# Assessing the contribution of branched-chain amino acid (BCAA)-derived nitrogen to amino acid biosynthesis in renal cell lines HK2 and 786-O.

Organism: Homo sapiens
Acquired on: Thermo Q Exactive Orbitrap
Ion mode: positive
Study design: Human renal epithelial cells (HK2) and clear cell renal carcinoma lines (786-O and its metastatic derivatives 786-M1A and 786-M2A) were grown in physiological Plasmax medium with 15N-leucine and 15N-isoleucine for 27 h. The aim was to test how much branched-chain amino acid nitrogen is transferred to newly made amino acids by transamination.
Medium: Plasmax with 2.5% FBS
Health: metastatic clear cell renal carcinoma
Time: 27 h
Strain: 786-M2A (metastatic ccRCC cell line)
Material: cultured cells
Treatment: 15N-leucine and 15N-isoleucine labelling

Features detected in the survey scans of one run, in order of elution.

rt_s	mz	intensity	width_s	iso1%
983	223.096	1.9e5	196	-
985	710.929	1.4e5	60	-
986	348.027	1.6e5	206	-
989	306.253	2.1e5	209	-
989	154.086	1.1e5	186	-
989	131.106	1.0e5	204	-
989	173.092	9.5e4	194	-
991	136.075	9.9e5	285	-
991	236.896	1.3e5	96	-
991	155.117	1.1e5	201	-
991	144.065	8.5e4	174	-
992	139.050	1.5e5	10	-
995	125.038	1.1e5	160	-
996	149.023	8.4e5	401	-
996	123.040	7.6e5	225	-
996	279.158	5.6e5	402	-
996	157.028	2.4e5	192	-
996	155.046	1.5e5	205	-
996	129.127	1.4e5	157	-
996	127.111	1.0e5	192	-
996	153.090	9.6e4	197	-
996	197.117	8.9e4	29	-
998	141.091	1.6e5	156	-
998	143.010	9.9e4	195	-
998	329.024	9.1e4	31	-
998	304.265	8.9e4	17	-
999	374.062	1.8e5	130	-
999	116.002	1.3e5	148	-
1000	218.110	1.0e5	190	-
1000	184.081	9.2e4	211	-
1000	621.815	8.5e4	9	-
1001	150.026	9.2e4	154	-
1003	215.163	1.3e5	154	-
1003	618.197	1.2e5	17	-
1004	140.997	1.7e5	129	-
1005	124.041	1.1e5	208	-
1005	710.361	1.0e5	12	-
1005	111.044	9.1e4	195	-
1006	182.023	4.7e5	160	-
1006	143.106	1.3e5	200	-
